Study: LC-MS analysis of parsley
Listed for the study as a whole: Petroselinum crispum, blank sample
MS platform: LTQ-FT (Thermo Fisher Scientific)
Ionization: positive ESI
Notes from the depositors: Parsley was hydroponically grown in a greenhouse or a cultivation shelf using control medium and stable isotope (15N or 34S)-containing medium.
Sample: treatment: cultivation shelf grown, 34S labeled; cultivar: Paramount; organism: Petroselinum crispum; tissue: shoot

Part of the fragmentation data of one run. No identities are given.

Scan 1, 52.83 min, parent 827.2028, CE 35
strong (>30%): 271.1291 301.1817 519.1896 549.2061
medium (5-30%): 286.1924 291.0939 313.0991 463.3021 579.2580 808.8138 809.4814
weak (<5%): 561.2043 651.1403 741.1485

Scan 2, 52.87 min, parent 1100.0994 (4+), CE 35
strong (>30%): 982.4778 1053.3250 1072.4039 1133.0797 1138.9875 1168.2324 1185.7164 1191.9624 1235.9143 1278.4873 1279.1395 1327.8419 1365.5984 1408.4076

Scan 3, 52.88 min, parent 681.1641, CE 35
strong (>30%): 301.1049 549.2366
medium (5-30%): 286.1303 463.0994 595.0523
weak (<5%): 505.2809

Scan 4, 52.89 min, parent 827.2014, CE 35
strong (>30%): 271.0966 301.0644 519.1472 549.1718
medium (5-30%): 286.0435 433.2117 463.1562 579.2559 664.2891 809.3925
weak (<5%): 258.2096 291.1598 808.2926

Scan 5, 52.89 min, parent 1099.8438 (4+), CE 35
strong (>30%): 1053.1436 1133.0190 1168.0532 1168.7595 1185.7202 1226.9841 1235.5082 1236.2759 1278.7893 1328.0170 1365.3699 1408.0830
medium (5-30%): 982.6230 1015.5668

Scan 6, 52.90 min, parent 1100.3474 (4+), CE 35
strong (>30%): 1053.3230 1133.0520 1168.2538 1185.6942 1236.1604 1278.7250 1327.6859 1365.4777 1408.3035
medium (5-30%): 982.6335 1072.5659 1139.0264 1191.7756 1227.1302

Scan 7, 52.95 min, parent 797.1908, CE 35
strong (>30%): 271.0643 519.1212
medium (5-30%): 261.1379 403.1951 549.2419
weak (<5%): 778.2977 779.2831

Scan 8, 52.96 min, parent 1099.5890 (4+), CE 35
strong (>30%): 1053.2776 1132.8724 1167.9934 1185.6223 1191.5496 1236.0437 1278.4661 1279.1360 1327.1565 1328.0630 1365.1368 1365.8927 1407.8241 1408.5197

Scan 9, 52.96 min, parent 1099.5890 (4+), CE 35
strong (>30%): 1015.5554 1053.3776 1132.9880 1168.0562 1185.7050 1235.7452 1278.3848 1279.0569 1327.5507 1365.5334 1408.3744
medium (5-30%): 1192.1091 1227.0144 1236.4163

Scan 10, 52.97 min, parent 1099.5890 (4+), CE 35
strong (>30%): 785.4620 1061.6270 1132.9790 1168.0372 1185.7981 1227.2449 1277.8550 1278.5476 1327.5614 1364.4869 1408.2650
medium (5-30%): 1053.6530 1072.3247 1365.5223

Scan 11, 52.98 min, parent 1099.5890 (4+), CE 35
strong (>30%): 1053.4005 1072.5282 1133.0177 1168.3633 1186.2104 1192.0968 1278.8290 1328.2032 1365.8147 1408.2108
medium (5-30%): 1133.7407 1236.6367 1279.4636 1408.8717

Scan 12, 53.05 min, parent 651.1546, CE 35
strong (>30%): 271.0810 519.1856
medium (5-30%): 433.0897 565.2205

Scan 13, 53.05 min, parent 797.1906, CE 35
strong (>30%): 271.1756 519.1837
medium (5-30%): 261.0733 403.1291 549.2499
weak (<5%): 313.1163 778.1968 779.3294

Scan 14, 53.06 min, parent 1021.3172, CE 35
strong (>30%): 519.1503 975.2090
medium (5-30%): 561.2053 709.4092 813.2352 939.3142 957.3906
weak (<5%): 691.3474 727.4623

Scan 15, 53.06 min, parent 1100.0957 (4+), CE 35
strong (>30%): 818.6671 1053.1548 1133.0745 1162.2791 1168.0201 1185.3984 1186.1595 1227.3584 1236.3733 1278.9414 1365.4810 1408.4042
medium (5-30%): 1015.4561 1168.7319

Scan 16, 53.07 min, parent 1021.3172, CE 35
strong (>30%): 519.1792 975.2129
medium (5-30%): 727.3016 813.1965 939.2377 957.2418

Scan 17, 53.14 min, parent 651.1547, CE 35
strong (>30%): 271.1072 519.1774
medium (5-30%): 433.1443 565.1674

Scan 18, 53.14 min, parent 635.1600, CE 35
strong (>30%): 255.0637 503.1192
medium (5-30%): 616.3062
weak (<5%): 417.0739

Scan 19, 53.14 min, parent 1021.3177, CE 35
strong (>30%): 519.2064 975.1721
medium (5-30%): 691.2142 727.2733 813.3373 939.2957 957.3134

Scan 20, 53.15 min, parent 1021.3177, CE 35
strong (>30%): 519.1478 975.1890
medium (5-30%): 813.3016 939.2222 957.2131
weak (<5%): 727.2178

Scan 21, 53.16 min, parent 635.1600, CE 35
strong (>30%): 255.0565 503.1548
medium (5-30%): 256.1304 504.1213
weak (<5%): 417.1495 549.0957

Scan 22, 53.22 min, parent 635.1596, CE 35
strong (>30%): 255.0905 503.2375
weak (<5%): 417.1622

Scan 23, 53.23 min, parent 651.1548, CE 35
strong (>30%): 271.1059 519.2303
weak (<5%): 565.2161

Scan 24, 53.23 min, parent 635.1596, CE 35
strong (>30%): 255.0383 503.1719
medium (5-30%): 256.1211 504.1893
weak (<5%): 417.1146

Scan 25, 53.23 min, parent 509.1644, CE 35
strong (>30%): 243.1403 261.0792 473.1454 491.2010
medium (5-30%): 455.0620 490.4438
weak (<5%): 189.0829

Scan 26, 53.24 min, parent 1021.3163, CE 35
strong (>30%): 519.1747 975.2324
medium (5-30%): 727.3058 813.2689 939.1549 957.3013
weak (<5%): 921.1976

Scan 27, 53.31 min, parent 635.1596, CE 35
strong (>30%): 255.1239 503.1619
medium (5-30%): 417.2006

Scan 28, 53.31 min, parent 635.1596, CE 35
strong (>30%): 255.0657 503.1432
medium (5-30%): 256.0717 504.1535

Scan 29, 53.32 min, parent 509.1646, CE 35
strong (>30%): 243.0878 261.1231 473.0510 491.2133
medium (5-30%): 454.9440 463.3193 490.4218

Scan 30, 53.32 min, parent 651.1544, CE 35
strong (>30%): 271.0610 519.1515
medium (5-30%): 272.0814 520.1670 565.0837
weak (<5%): 433.0927

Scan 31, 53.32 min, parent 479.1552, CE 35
strong (>30%): 231.2021 317.1966 331.3000 347.1823 449.1958 460.3308 461.2228
medium (5-30%): 175.0603 359.2598 375.2789 434.3962 435.2743 443.2949 469.8125

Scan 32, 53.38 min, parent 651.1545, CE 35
strong (>30%): 271.0839 519.1320
medium (5-30%): 272.1210 433.0631 520.1854 565.1403

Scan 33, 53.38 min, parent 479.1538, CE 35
strong (>30%): 231.1697 331.2094 347.1628 449.1547
medium (5-30%): 175.1173 313.2604 317.2342 416.7886 434.2986 435.3030 443.2573 448.5124 460.2941 461.2125

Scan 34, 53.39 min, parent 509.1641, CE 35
strong (>30%): 243.0793 261.1740 473.0489 491.1664
medium (5-30%): 463.2163 490.5630
weak (<5%): 189.0544

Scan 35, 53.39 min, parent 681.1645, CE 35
strong (>30%): 301.1210 549.1387
medium (5-30%): 286.1696 595.0443
weak (<5%): 463.1344

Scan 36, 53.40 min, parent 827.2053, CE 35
strong (>30%): 301.0953 549.1558
medium (5-30%): 286.1252 463.1440 519.2369 579.3071 681.1550
weak (<5%): 271.1062 741.0991

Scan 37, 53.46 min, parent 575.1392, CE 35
strong (>30%): 556.2908 557.2667
medium (5-30%): 290.2266 327.2302 393.2292 412.4440 438.3247 489.1517 528.0821 529.2178 538.2872 539.3513 543.5840 558.1851

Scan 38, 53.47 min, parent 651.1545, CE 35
strong (>30%): 271.0831 519.1517
medium (5-30%): 272.0940 520.1456 565.0784
weak (<5%): 433.1425

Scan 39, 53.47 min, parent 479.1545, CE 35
strong (>30%): 231.1454 449.2399
medium (5-30%): 174.9804 313.2436 317.2892 331.2441 339.1065 347.1531 434.3263 435.3047 443.1747 448.5062 460.0695 461.2323

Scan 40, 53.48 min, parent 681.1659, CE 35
strong (>30%): 301.0932 549.1359
medium (5-30%): 286.1533 463.0896 595.1407

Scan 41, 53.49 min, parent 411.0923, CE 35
strong (>30%): 162.9828
medium (5-30%): 145.0329 181.0463 307.0936 393.2303

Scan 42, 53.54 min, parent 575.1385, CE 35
strong (>30%): 556.3630 557.3378
medium (5-30%): 163.1914 308.0455 317.0164 426.0027 441.9496 445.2083 461.3759 463.2281 483.0211 485.3808 531.1729 538.7238

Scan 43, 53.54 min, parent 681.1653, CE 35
strong (>30%): 301.0890 549.1702
medium (5-30%): 286.0777 463.1663 595.2359

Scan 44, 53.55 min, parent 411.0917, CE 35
strong (>30%): 163.0004
medium (5-30%): 145.0052 181.0737 307.1587 393.1966

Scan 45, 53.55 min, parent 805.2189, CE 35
strong (>30%): 271.1269 519.2491
medium (5-30%): 433.1774 557.3411

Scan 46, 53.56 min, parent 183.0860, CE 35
strong (>30%): 146.9461 164.9376
medium (5-30%): 128.9272 141.9880

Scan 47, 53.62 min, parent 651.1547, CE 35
strong (>30%): 271.0934 519.2142
medium (5-30%): 565.2324
weak (<5%): 433.1772

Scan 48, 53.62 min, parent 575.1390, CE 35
strong (>30%): 395.2228 529.4990 531.5937 556.4784 557.3239
medium (5-30%): 289.0090 333.2244 452.3690 509.7797 515.3846 530.4263 539.3163 558.1103 565.1561

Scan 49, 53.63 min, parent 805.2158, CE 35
strong (>30%): 271.0919 519.1460
medium (5-30%): 433.0928 557.2253

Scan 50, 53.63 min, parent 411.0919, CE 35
strong (>30%): 162.9797
medium (5-30%): 144.9896 181.0392 307.1127 393.2059

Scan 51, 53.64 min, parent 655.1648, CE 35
strong (>30%): 207.1249 287.1245 369.2006
medium (5-30%): 271.1884 272.0512 273.2565 329.1244 449.1578 479.3710 520.2995 521.1425 522.1145 636.4127 637.3502

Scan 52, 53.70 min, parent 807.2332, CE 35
strong (>30%): 271.0570 519.1533
medium (5-30%): 433.1475 520.1689 559.2740

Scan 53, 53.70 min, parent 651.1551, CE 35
strong (>30%): 271.0836 519.1475
medium (5-30%): 433.1422 565.2250

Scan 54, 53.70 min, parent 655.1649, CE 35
strong (>30%): 207.0807 287.0668 369.1910
medium (5-30%): 271.1011 272.0913 273.1133 329.1613 351.1987 395.2933 449.2339 479.1918 522.1734 636.5386 637.2554

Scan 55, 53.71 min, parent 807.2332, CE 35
strong (>30%): 271.1062 519.2003
medium (5-30%): 433.1384 520.1583 559.2568

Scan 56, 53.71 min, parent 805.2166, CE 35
strong (>30%): 271.0605 519.1489
medium (5-30%): 433.0854 475.3274 557.3071 787.5757

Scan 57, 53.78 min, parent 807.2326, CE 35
strong (>30%): 271.0753 519.1281
medium (5-30%): 433.1513 559.3325

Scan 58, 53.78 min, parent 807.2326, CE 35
strong (>30%): 271.0944 519.1319
medium (5-30%): 433.1337 520.1160 559.2628

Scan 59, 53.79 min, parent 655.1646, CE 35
strong (>30%): 207.0151 287.0933 369.1342
medium (5-30%): 272.0620 329.1630 351.1424 395.1752 431.1609 449.2388 479.1813 522.2745 636.5545 637.2089
weak (<5%): 273.1805

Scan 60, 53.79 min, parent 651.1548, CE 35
strong (>30%): 271.0782 519.1439
medium (5-30%): 433.1400 565.1071
weak (<5%): 475.1901

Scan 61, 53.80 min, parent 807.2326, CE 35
strong (>30%): 271.1298 272.1221 519.1853 520.1809
medium (5-30%): 433.1102 434.0798 521.1790 560.2770

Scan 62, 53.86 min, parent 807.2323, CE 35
strong (>30%): 271.0447 519.1584
medium (5-30%): 433.1750 559.3152

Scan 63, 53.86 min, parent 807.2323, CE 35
strong (>30%): 271.0681 519.1592
medium (5-30%): 272.1257 433.1138 520.2112 559.2750

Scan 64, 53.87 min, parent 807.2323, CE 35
strong (>30%): 271.0903 272.0697 519.2646 520.1811
medium (5-30%): 433.1438 434.1210 560.2709
weak (<5%): 790.2513

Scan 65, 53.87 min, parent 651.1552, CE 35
strong (>30%): 271.0702 519.1696
medium (5-30%): 272.0575 433.1377 520.2143 565.0544

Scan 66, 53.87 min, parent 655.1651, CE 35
strong (>30%): 207.0984 287.1019 369.0682
medium (5-30%): 288.1271 329.0749 395.2637 431.1336 449.2253 479.3355 637.1781
weak (<5%): 330.1609 351.1041 370.2010 638.4359

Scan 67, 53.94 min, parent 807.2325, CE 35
strong (>30%): 271.0968 272.0803 519.1644 520.1813
medium (5-30%): 433.1037 434.1185 560.2803
weak (<5%): 521.2675

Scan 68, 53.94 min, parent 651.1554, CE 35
strong (>30%): 271.0898 519.1689
medium (5-30%): 272.1026 520.2092 565.1055
weak (<5%): 433.0829

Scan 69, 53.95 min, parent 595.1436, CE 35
strong (>30%): 287.1477 301.1541 309.1804 329.1006 577.1294
medium (5-30%): 365.2311 395.2408 431.1263 449.1839 463.2026
weak (<5%): 541.0634

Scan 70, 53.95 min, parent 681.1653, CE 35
strong (>30%): 301.1087 549.2574
medium (5-30%): 286.1280 433.1168 595.1385 662.2558

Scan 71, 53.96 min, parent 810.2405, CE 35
strong (>30%): 271.0844 272.1267 273.0877 519.1597 520.2590 521.2032
medium (5-30%): 433.0932 434.1837 435.1339 522.2461 560.3875 561.2986 791.3466
weak (<5%): 723.3553

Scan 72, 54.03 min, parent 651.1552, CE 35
strong (>30%): 271.0428 519.1187
medium (5-30%): 272.1064 433.0841 520.1583 565.0600

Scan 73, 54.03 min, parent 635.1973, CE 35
strong (>30%): 271.0708
medium (5-30%): 433.0913

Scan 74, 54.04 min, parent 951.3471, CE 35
strong (>30%): 271.1696 519.2799 932.5469 933.4744
medium (5-30%): 313.2758 641.3215 667.4036 818.7386 879.9093 907.1330 910.2206 918.5423 919.1794 920.1232

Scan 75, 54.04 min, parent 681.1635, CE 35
strong (>30%): 301.0841 549.1617
medium (5-30%): 286.0715 505.1990 595.1489
weak (<5%): 463.1901

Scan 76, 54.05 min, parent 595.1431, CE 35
strong (>30%): 287.1203 301.1005 309.1423 463.1689
medium (5-30%): 329.2031 395.1908 431.1605 576.4700 577.3265
weak (<5%): 541.1299

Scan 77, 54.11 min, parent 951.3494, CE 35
strong (>30%): 519.3025 933.3470
medium (5-30%): 271.1588 301.2029 549.1092 641.0332 642.3113 685.4387 703.3696 877.3283 914.7077 918.3941 928.5026 930.6030

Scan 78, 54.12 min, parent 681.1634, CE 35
strong (>30%): 301.1013 549.1865
medium (5-30%): 286.0760 595.1376
weak (<5%): 463.2796 662.3377

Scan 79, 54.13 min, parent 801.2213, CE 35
strong (>30%): 301.1109
medium (5-30%): 286.0839 783.3414

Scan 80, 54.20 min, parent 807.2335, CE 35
strong (>30%): 271.0667 519.1407
medium (5-30%): 433.1159 559.3248

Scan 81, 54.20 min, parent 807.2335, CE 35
strong (>30%): 271.0599 519.1695
medium (5-30%): 272.0630 433.1030 520.1506 559.2534

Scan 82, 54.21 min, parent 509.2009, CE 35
strong (>30%): 465.2637 490.5820 491.2874
medium (5-30%): 243.1207 327.2471 344.7142 345.4134 386.6892 417.4510 427.1176 453.3888 463.4243 473.4903 500.5385

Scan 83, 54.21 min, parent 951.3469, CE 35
strong (>30%): 271.0755 519.2042 932.6247 933.4016
medium (5-30%): 341.0977 407.3493 434.3253 520.1583 743.4366 749.3661 821.8373 917.8893 919.3143 920.3339

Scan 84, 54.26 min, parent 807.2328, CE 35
strong (>30%): 271.1469 519.1564
medium (5-30%): 559.2408

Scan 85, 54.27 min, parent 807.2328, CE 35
strong (>30%): 271.0311 519.1348
medium (5-30%): 520.1793 559.2110

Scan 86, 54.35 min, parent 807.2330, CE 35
strong (>30%): 271.0912 519.1101
medium (5-30%): 559.2394

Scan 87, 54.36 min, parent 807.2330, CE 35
strong (>30%): 271.1082 519.1450
medium (5-30%): 520.1513 559.2723

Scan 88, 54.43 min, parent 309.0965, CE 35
strong (>30%): 146.9573
medium (5-30%): 165.0067 291.0466

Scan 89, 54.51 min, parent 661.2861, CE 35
strong (>30%): 538.1296 629.1149 642.8123 643.5249
medium (5-30%): 383.0198 504.4468 520.2361 531.6703 533.2695 574.5298 599.2753 611.4881 615.6940 617.4382

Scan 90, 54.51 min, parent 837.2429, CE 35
strong (>30%): 301.1157 549.1682
medium (5-30%): 258.0877 286.0502 463.1873 589.3561
weak (<5%): 505.1501

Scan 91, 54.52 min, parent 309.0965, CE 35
strong (>30%): 146.9665
medium (5-30%): 164.9547 291.0609
